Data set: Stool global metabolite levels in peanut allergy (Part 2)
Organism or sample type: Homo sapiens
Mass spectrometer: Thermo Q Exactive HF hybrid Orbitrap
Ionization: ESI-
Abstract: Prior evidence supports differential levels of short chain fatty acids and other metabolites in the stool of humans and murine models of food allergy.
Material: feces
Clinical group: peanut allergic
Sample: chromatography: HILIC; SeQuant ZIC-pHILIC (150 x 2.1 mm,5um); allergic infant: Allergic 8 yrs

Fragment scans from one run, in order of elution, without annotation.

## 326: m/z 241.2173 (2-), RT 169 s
peak_list = [
    (79.956, 14.6),
    (149.060, 3.7),
    (175.076, 1.0),
    (229.018, 2.9),
    (241.218, 100.0),
    (253.218, 2.7)
]

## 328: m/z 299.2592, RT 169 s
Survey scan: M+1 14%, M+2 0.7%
peak_list = [
    (299.152, 1.5),
    (299.260, 100.0)
]

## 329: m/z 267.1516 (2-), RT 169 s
peak_list = [
    (79.956, 0.9),
    (95.951, 2.5),
    (96.959, 8.0),
    (267.152, 100.0),
    (287.133, 0.6),
    (299.133, 0.6),
    (433.242, 0.7),
    (489.306, 0.5),
    (490.314, 0.7)
]

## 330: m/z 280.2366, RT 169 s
peak_list = [
    (79.956, 0.6),
    (96.959, 3.6),
    (280.237, 100.0)
]

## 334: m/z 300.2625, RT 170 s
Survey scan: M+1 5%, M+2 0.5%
peak_list = [
    (79.956, 1.6),
    (95.951, 0.6),
    (96.959, 4.3),
    (300.263, 100.0)
]

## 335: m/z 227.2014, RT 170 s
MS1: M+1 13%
peak_list = [
    (227.202, 100.0)
]

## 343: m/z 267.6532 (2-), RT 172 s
peak_list = [
    (79.956, 0.6),
    (95.951, 2.6),
    (96.959, 8.0),
    (267.654, 100.0),
    (434.247, 0.5),
    (491.319, 0.8)
]

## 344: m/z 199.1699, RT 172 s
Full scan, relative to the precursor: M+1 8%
peak_list = [
    (199.170, 100.0)
]

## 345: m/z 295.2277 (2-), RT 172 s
peak_list = [
    (79.956, 0.8),
    (96.959, 3.4),
    (171.102, 2.1),
    (183.139, 0.8),
    (195.139, 5.6),
    (209.028, 0.8),
    (277.218, 8.4),
    (295.229, 100.0)
]

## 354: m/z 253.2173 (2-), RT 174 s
peak_list = [
    (96.959, 2.7),
    (133.604, 0.6),
    (253.217, 100.0)
]

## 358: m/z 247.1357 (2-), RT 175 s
peak_list = [
    (79.956, 8.0),
    (95.951, 8.6),
    (96.959, 32.4),
    (247.137, 100.0),
    (273.118, 3.2),
    (287.133, 4.0),
    (300.328, 2.4),
    (301.150, 3.5),
    (435.256, 5.0),
    (450.285, 3.0)
]

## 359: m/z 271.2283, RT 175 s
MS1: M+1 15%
peak_list = [
    (225.222, 3.2),
    (271.228, 100.0)
]

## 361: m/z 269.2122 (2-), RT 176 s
peak_list = [
    (77.946, 0.5),
    (96.959, 2.7),
    (155.564, 0.5),
    (225.223, 0.7),
    (269.213, 100.0)
]

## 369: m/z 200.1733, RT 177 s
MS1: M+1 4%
peak_list = [
    (96.959, 2.0),
    (200.174, 100.0)
]

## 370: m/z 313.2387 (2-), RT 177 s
peak_list = [
    (171.102, 1.4),
    (183.139, 1.7),
    (185.006, 2.7),
    (199.134, 2.4),
    (201.113, 3.0),
    (277.218, 0.5),
    (295.228, 6.5),
    (300.322, 0.9),
    (311.224, 0.5),
    (313.239, 100.0)
]

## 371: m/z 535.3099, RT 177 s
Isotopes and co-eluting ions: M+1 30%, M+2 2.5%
peak_list = [
    (79.956, 2.7),
    (95.951, 4.7),
    (96.959, 26.7),
    (300.327, 1.5),
    (505.263, 1.0),
    (535.312, 100.0)
]

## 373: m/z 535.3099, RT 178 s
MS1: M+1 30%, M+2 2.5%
peak_list = [
    (79.957, 2.9),
    (95.951, 5.1),
    (96.959, 32.3),
    (535.312, 100.0)
]

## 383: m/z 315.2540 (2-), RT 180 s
peak_list = [
    (79.956, 1.9),
    (95.951, 0.7),
    (96.959, 2.8),
    (227.202, 0.7),
    (297.243, 1.4),
    (315.255, 100.0)
]

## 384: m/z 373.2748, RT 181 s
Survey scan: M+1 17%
peak_list = [
    (96.960, 1.6),
    (373.275, 100.0)
]

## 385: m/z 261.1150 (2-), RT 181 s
peak_list = [
    (59.013, 0.6),
    (79.956, 1.2),
    (96.959, 27.5),
    (99.044, 1.8),
    (261.115, 100.0),
    (421.208, 2.8),
    (423.185, 1.5),
    (425.267, 0.6)
]

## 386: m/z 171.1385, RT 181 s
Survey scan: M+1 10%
peak_list = [
    (58.046, 0.5),
    (58.934, 0.6),
    (70.991, 0.6),
    (77.940, 0.7),
    (80.055, 0.6),
    (107.875, 0.8),
    (136.046, 0.5),
    (171.139, 100.0)
]

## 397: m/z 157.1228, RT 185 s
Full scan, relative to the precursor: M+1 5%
peak_list = [
    (72.966, 0.5),
    (75.986, 0.7),
    (76.000, 0.6),
    (76.065, 0.6),
    (107.882, 0.8),
    (157.123, 100.0)
]

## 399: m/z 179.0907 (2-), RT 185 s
peak_list = [
    (79.956, 100.0),
    (221.154, 2.3)
]

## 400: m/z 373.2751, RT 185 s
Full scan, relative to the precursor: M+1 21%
peak_list = [
    (96.959, 0.9),
    (373.275, 100.0)
]

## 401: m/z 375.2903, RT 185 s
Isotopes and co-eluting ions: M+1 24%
peak_list = [
    (79.956, 0.9),
    (96.959, 1.4),
    (375.291, 100.0)
]

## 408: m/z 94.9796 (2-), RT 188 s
peak_list = [
    (76.969, 100.0),
    (94.980, 46.5)
]

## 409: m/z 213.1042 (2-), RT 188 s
peak_list = [
    (79.956, 28.9),
    (95.951, 43.6),
    (96.959, 53.3),
    (213.104, 100.0),
    (219.070, 9.9),
    (273.117, 21.4),
    (287.132, 19.3),
    (301.149, 13.6),
    (367.196, 25.5),
    (382.219, 21.6)
]

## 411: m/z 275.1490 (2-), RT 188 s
peak_list = [
    (79.957, 1.7),
    (95.951, 1.9),
    (96.959, 9.2),
    (275.151, 100.0),
    (423.220, 0.8),
    (449.235, 0.8)
]

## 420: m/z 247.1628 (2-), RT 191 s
peak_list = [
    (59.013, 3.1),
    (79.956, 1.1),
    (83.557, 0.6),
    (96.959, 8.2),
    (115.039, 0.7),
    (133.503, 0.7),
    (211.134, 0.8),
    (238.158, 2.8),
    (247.163, 100.0),
    (300.375, 1.0)
]

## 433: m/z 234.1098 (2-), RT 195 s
peak_list = [
    (79.956, 3.7),
    (95.951, 1.1),
    (96.959, 19.4),
    (164.071, 1.3),
    (234.110, 100.0),
    (327.127, 1.2),
    (371.260, 2.2)
]

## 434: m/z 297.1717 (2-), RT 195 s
peak_list = [
    (59.013, 1.9),
    (107.049, 1.3),
    (120.081, 0.9),
    (124.076, 5.5),
    (134.097, 9.9),
    (234.630, 2.1),
    (247.182, 1.4),
    (259.182, 12.3),
    (291.172, 11.1),
    (297.172, 100.0)
]

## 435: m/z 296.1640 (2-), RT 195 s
peak_list = [
    (120.081, 35.5),
    (124.076, 100.0),
    (134.097, 10.0),
    (233.622, 33.1),
    (245.166, 10.1),
    (254.180, 8.6),
    (257.167, 13.7),
    (259.183, 10.8),
    (291.172, 15.7),
    (296.164, 80.0)
]

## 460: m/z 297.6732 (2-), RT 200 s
peak_list = [
    (59.013, 1.9),
    (124.076, 3.6),
    (134.097, 6.7),
    (135.100, 2.3),
    (235.131, 1.7),
    (259.182, 6.2),
    (260.185, 6.1),
    (291.172, 5.6),
    (292.175, 4.6),
    (297.673, 100.0)
]

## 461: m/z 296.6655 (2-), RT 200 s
peak_list = [
    (59.013, 21.4),
    (120.081, 23.5),
    (124.076, 100.0),
    (134.097, 78.6),
    (259.182, 88.5),
    (291.172, 86.2),
    (296.666, 70.0),
    (342.159, 46.4),
    (343.163, 65.0),
    (468.247, 47.0)
]

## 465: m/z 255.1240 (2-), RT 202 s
peak_list = [
    (57.034, 17.2),
    (96.959, 2.4),
    (123.081, 4.2),
    (135.080, 2.6),
    (149.097, 6.4),
    (151.112, 4.0),
    (175.112, 14.6),
    (193.123, 26.8),
    (237.114, 8.8),
    (255.125, 100.0)
]

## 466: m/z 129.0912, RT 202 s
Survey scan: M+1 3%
peak_list = [
    (51.061, 1.1),
    (58.935, 1.1),
    (60.976, 0.9),
    (79.051, 1.0),
    (79.071, 1.1),
    (107.877, 1.5),
    (129.091, 100.0)
]

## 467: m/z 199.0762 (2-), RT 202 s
peak_list = [
    (79.956, 3.1),
    (93.034, 100.0),
    (96.959, 5.2),
    (199.075, 95.3)
]

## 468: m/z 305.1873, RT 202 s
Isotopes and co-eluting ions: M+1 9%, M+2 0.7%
peak_list = [
    (59.013, 17.9),
    (93.034, 2.9),
    (124.076, 21.0),
    (134.097, 2.9),
    (136.112, 6.0),
    (165.103, 3.5),
    (211.077, 3.5),
    (233.166, 10.6),
    (261.198, 9.0),
    (305.188, 100.0)
]

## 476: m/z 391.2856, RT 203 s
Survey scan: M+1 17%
peak_list = [
    (391.286, 100.0)
]

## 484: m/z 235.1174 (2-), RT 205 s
peak_list = [
    (79.956, 1.6),
    (95.951, 1.2),
    (96.959, 14.2),
    (98.955, 1.3),
    (220.147, 2.0),
    (235.118, 100.0),
    (300.329, 0.7),
    (329.144, 1.2)
]

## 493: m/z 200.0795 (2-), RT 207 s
peak_list = [
    (79.956, 2.2),
    (93.034, 39.5),
    (94.037, 33.1),
    (96.959, 2.9),
    (130.086, 4.0),
    (156.102, 2.0),
    (200.079, 100.0),
    (209.174, 1.5)
]

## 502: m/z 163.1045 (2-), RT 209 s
peak_list = [
    (77.058, 3.2),
    (77.940, 3.2),
    (86.359, 4.1),
    (107.874, 3.8),
    (127.075, 9.1),
    (133.831, 5.2),
    (141.092, 24.9),
    (163.104, 100.0),
    (239.166, 26.9),
    (253.179, 3.8)
]

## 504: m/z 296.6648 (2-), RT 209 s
peak_list = [
    (120.081, 22.5),
    (124.076, 100.0),
    (125.080, 22.8),
    (134.097, 61.1),
    (259.182, 72.7),
    (291.172, 66.9),
    (296.666, 89.4),
    (342.159, 41.2),
    (343.163, 61.3),
    (468.246, 37.6)
]

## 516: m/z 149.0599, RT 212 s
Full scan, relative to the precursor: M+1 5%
peak_list = [
    (149.060, 100.0)
]

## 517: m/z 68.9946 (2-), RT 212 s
peak_list = [
    (68.995, 100.0)
]

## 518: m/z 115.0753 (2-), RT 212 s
peak_list = [
    (68.995, 19.5),
    (115.076, 100.0)
]

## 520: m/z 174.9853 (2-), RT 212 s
peak_list = [
    (68.995, 63.0),
    (112.985, 100.0)
]

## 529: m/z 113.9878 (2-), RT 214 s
peak_list = [
    (68.995, 99.0),
    (69.998, 100.0),
    (113.988, 11.1)
]

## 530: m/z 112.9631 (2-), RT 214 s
peak_list = [
    (68.995, 100.0)
]

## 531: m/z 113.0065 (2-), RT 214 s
peak_list = [
    (68.995, 100.0)
]

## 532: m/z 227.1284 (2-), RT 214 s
peak_list = [
    (59.013, 13.6),
    (68.995, 25.2),
    (98.000, 4.2),
    (112.985, 50.7),
    (165.128, 1.0),
    (183.139, 36.2),
    (209.118, 5.3),
    (227.129, 100.0)
]

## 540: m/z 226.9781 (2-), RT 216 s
peak_list = [
    (59.013, 16.8),
    (68.995, 52.6),
    (98.000, 4.1),
    (112.985, 100.0),
    (183.139, 40.6),
    (209.118, 5.9)
]

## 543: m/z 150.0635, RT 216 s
peak_list = [
    (64.082, 0.7),
    (77.943, 1.3),
    (80.014, 1.1),
    (108.045, 18.7),
    (119.911, 0.7),
    (150.064, 100.0)
]

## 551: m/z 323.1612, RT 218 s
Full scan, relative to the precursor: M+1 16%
peak_list = [
    (96.959, 6.9),
    (121.052, 2.9),
    (124.076, 3.7),
    (136.076, 100.0),
    (137.060, 11.5),
    (165.102, 3.6),
    (261.161, 48.3),
    (279.170, 3.3),
    (305.150, 3.8),
    (323.160, 7.8)
]

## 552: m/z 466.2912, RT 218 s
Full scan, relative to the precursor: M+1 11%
peak_list = [
    (72.008, 2.6),
    (81.045, 2.4),
    (93.045, 13.3),
    (137.035, 3.7),
    (154.062, 100.0),
    (466.292, 22.1)
]

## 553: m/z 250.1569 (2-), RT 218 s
peak_list = [
    (180.066, 0.5),
    (241.153, 8.0),
    (250.158, 100.0),
    (437.305, 1.3)
]

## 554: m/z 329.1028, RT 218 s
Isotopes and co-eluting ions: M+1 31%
peak_list = [
    (81.034, 23.2),
    (95.049, 4.9),
    (123.044, 43.7),
    (137.060, 2.9),
    (147.044, 2.7),
    (161.060, 3.7),
    (205.051, 10.8),
    (285.114, 7.9),
    (311.224, 1.8),
    (329.104, 100.0)
]

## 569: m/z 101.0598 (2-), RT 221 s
peak_list = [
    (56.995, 4.9),
    (60.992, 3.8),
    (76.084, 1.0),
    (79.484, 1.1),
    (79.574, 0.9),
    (83.091, 0.9),
    (83.138, 0.9),
    (83.163, 1.0),
    (95.654, 1.1),
    (101.060, 100.0)
]

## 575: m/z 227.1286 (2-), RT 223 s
peak_list = [
    (59.013, 21.6),
    (68.995, 11.9),
    (83.200, 1.2),
    (98.000, 3.5),
    (112.985, 22.0),
    (182.038, 2.9),
    (183.139, 32.0),
    (198.032, 6.8),
    (209.118, 3.6),
    (227.129, 100.0)
]

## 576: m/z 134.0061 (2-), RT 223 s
peak_list = [
    (57.975, 34.2),
    (76.103, 1.0),
    (79.523, 0.9),
    (83.179, 1.2),
    (83.256, 0.8),
    (83.263, 0.8),
    (91.285, 0.9),
    (91.291, 0.8),
    (105.872, 0.9),
    (134.006, 100.0)
]

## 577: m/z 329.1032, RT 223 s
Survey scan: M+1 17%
peak_list = [
    (81.034, 22.6),
    (95.049, 4.5),
    (123.044, 40.6),
    (137.060, 3.5),
    (147.044, 2.2),
    (149.060, 1.5),
    (161.060, 4.3),
    (205.050, 11.0),
    (285.114, 8.0),
    (329.104, 100.0)
]

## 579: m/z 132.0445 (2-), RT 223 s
peak_list = [
    (131.037, 1.8),
    (132.045, 100.0)
]

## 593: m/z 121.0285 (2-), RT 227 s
peak_list = [
    (91.018, 1.0),
    (92.026, 1.3),
    (93.034, 1.5),
    (108.021, 2.2),
    (121.029, 100.0)
]

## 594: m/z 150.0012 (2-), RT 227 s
peak_list = [
    (108.045, 2.9),
    (122.006, 0.9),
    (150.001, 100.0)
]

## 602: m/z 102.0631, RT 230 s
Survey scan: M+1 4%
peak_list = [
    (58.937, 2.7),
    (77.946, 2.3),
    (80.073, 2.2),
    (83.867, 2.2),
    (91.944, 2.0),
    (102.063, 100.0)
]

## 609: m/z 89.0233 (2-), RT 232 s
peak_list = [
    (70.372, 1.2),
    (71.013, 1.8),
    (73.200, 1.3),
    (76.652, 1.3),
    (76.673, 1.4),
    (76.728, 1.3),
    (77.943, 1.8),
    (87.008, 1.8),
    (89.023, 100.0),
    (96.228, 1.5)
]

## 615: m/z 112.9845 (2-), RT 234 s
peak_list = [
    (68.995, 100.0),
    (112.985, 6.0)
]

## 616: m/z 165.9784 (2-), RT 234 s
peak_list = [
    (57.975, 10.7),
    (79.956, 8.4),
    (102.034, 2.1),
    (134.006, 19.4),
    (165.979, 100.0)
]

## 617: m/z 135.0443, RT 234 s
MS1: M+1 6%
peak_list = [
    (58.938, 35.9),
    (76.942, 31.0),
    (77.944, 34.3),
    (79.938, 45.6),
    (91.054, 56.9),
    (125.023, 31.5),
    (135.044, 100.0)
]

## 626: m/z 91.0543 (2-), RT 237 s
peak_list = [
    (59.966, 10.7),
    (74.990, 100.0),
    (75.961, 4.9),
    (93.000, 71.7)
]

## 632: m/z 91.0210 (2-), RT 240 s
peak_list = [
    (59.966, 10.1),
    (74.990, 100.0),
    (75.961, 4.8),
    (91.021, 18.0),
    (93.000, 68.7)
]

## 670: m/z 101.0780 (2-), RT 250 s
peak_list = [
    (71.263, 69.2),
    (74.156, 62.2),
    (77.946, 63.8),
    (80.336, 69.2),
    (86.369, 68.3),
    (92.264, 78.3),
    (107.885, 100.0)
]

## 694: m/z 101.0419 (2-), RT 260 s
peak_list = [
    (96.226, 100.0)
]

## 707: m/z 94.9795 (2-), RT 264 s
peak_list = [
    (76.969, 100.0),
    (94.980, 42.4)
]

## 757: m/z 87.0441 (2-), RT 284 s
peak_list = [
    (70.442, 1.3),
    (76.589, 1.6),
    (76.729, 1.8),
    (79.808, 1.4),
    (80.035, 1.4),
    (80.126, 1.5),
    (83.596, 1.3),
    (83.834, 1.2),
    (87.044, 100.0),
    (96.559, 1.6)
]

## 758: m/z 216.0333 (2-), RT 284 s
peak_list = [
    (79.956, 21.4),
    (80.964, 27.7),
    (136.040, 1.8),
    (200.002, 2.4),
    (201.010, 58.6),
    (216.034, 100.0)
]

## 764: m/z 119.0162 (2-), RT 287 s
peak_list = [
    (70.231, 70.4),
    (73.248, 76.2),
    (76.444, 100.0),
    (77.942, 97.9),
    (83.322, 85.6),
    (83.410, 93.0),
    (83.479, 76.1),
    (83.521, 77.7),
    (83.556, 88.9),
    (96.223, 99.2)
]

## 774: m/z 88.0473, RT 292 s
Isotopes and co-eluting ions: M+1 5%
peak_list = [
    (63.042, 1.1),
    (76.033, 1.4),
    (76.048, 1.4),
    (88.047, 100.0)
]

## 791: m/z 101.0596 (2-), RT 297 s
peak_list = [
    (56.995, 7.3),
    (60.992, 3.3),
    (76.799, 1.0),
    (76.852, 0.9),
    (77.938, 0.8),
    (80.137, 0.8),
    (83.818, 0.9),
    (86.357, 1.0),
    (95.761, 0.9),
    (101.060, 100.0)
]

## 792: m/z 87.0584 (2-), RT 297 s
peak_list = [
    (87.044, 100.0)
]

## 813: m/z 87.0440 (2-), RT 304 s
peak_list = [
    (87.044, 100.0),
    (96.223, 0.6)
]

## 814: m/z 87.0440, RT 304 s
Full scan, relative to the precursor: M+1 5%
peak_list = [
    (77.942, 0.5),
    (84.114, 0.7),
    (84.120, 0.6),
    (87.044, 100.0)
]

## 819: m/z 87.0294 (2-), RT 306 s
peak_list = [
    (87.044, 100.0)
]

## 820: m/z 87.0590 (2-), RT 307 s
peak_list = [
    (87.044, 100.0)
]

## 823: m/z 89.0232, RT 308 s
peak_list = [
    (71.012, 1.8),
    (72.943, 1.4),
    (83.892, 1.4),
    (89.023, 100.0)
]

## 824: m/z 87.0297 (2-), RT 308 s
peak_list = [
    (87.044, 100.0)
]

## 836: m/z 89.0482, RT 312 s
peak_list = [
    (58.934, 2.0),
    (59.013, 2.7),
    (79.883, 2.4),
    (79.888, 2.2),
    (89.048, 100.0)
]

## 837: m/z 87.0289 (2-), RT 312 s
peak_list = [
    (87.044, 100.0)
]

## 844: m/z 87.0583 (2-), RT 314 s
peak_list = [
    (77.939, 100.0),
    (83.394, 89.2)
]

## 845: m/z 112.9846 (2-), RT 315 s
peak_list = [
    (68.995, 100.0),
    (112.985, 6.3)
]

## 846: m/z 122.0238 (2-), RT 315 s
peak_list = [
    (78.034, 20.4),
    (83.048, 3.9),
    (83.077, 3.5),
    (83.187, 3.4),
    (83.205, 4.8),
    (94.029, 3.4),
    (96.225, 4.6),
    (100.626, 3.8),
    (122.024, 100.0),
    (133.874, 4.6)
]

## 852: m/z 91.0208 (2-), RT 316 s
peak_list = [
    (59.013, 2.5),
    (59.966, 12.7),
    (74.990, 100.0),
    (75.961, 4.0),
    (91.021, 19.0),
    (93.000, 72.0)
]

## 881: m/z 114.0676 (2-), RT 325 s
peak_list = [
    (54.130, 22.0),
    (59.984, 23.6),
    (71.013, 32.3),
    (76.839, 24.2),
    (85.028, 76.2),
    (107.889, 22.0),
    (112.039, 64.3),
    (127.075, 100.0),
    (133.770, 31.1),
    (156.035, 31.9)
]

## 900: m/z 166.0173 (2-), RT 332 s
peak_list = [
    (79.956, 48.6),
    (80.964, 3.1),
    (107.045, 2.8),
    (119.049, 3.6),
    (120.053, 28.6),
    (121.065, 5.1),
    (122.032, 2.8),
    (122.068, 37.0),
    (138.055, 1.0),
    (166.018, 100.0)
]

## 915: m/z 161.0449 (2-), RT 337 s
peak_list = [
    (71.012, 2.7),
    (73.029, 4.5),
    (87.008, 100.0),
    (99.044, 10.7),
    (161.045, 17.7)
]

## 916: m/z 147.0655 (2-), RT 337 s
peak_list = [
    (57.033, 7.5),
    (73.028, 2.7),
    (83.194, 2.6),
    (85.028, 38.0),
    (91.420, 2.5),
    (96.227, 2.6),
    (101.023, 23.3),
    (103.039, 25.0),
    (121.784, 2.7),
    (147.066, 100.0)
]

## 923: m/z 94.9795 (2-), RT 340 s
peak_list = [
    (76.969, 100.0),
    (94.980, 42.4)
]

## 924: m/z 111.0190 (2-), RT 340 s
peak_list = [
    (70.312, 2.0),
    (76.524, 2.7),
    (76.558, 2.6),
    (80.000, 2.3),
    (83.680, 2.3),
    (83.685, 2.0),
    (86.361, 2.3),
    (91.838, 2.1),
    (107.875, 2.7),
    (111.019, 100.0)
]

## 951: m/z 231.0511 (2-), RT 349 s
peak_list = [
    (69.033, 5.3),
    (85.028, 4.0),
    (89.024, 6.6),
    (97.029, 10.6),
    (139.040, 4.8),
    (141.019, 7.5),
    (151.040, 6.6),
    (169.050, 5.5),
    (187.109, 10.0),
    (231.051, 100.0)
]

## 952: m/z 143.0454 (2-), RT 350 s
peak_list = [
    (83.078, 2.0),
    (86.360, 2.4),
    (98.024, 12.8),
    (99.055, 2.4),
    (105.795, 2.1),
    (107.872, 2.2),
    (113.035, 6.3),
    (133.846, 3.0),
    (143.046, 100.0),
    (159.054, 2.3)
]
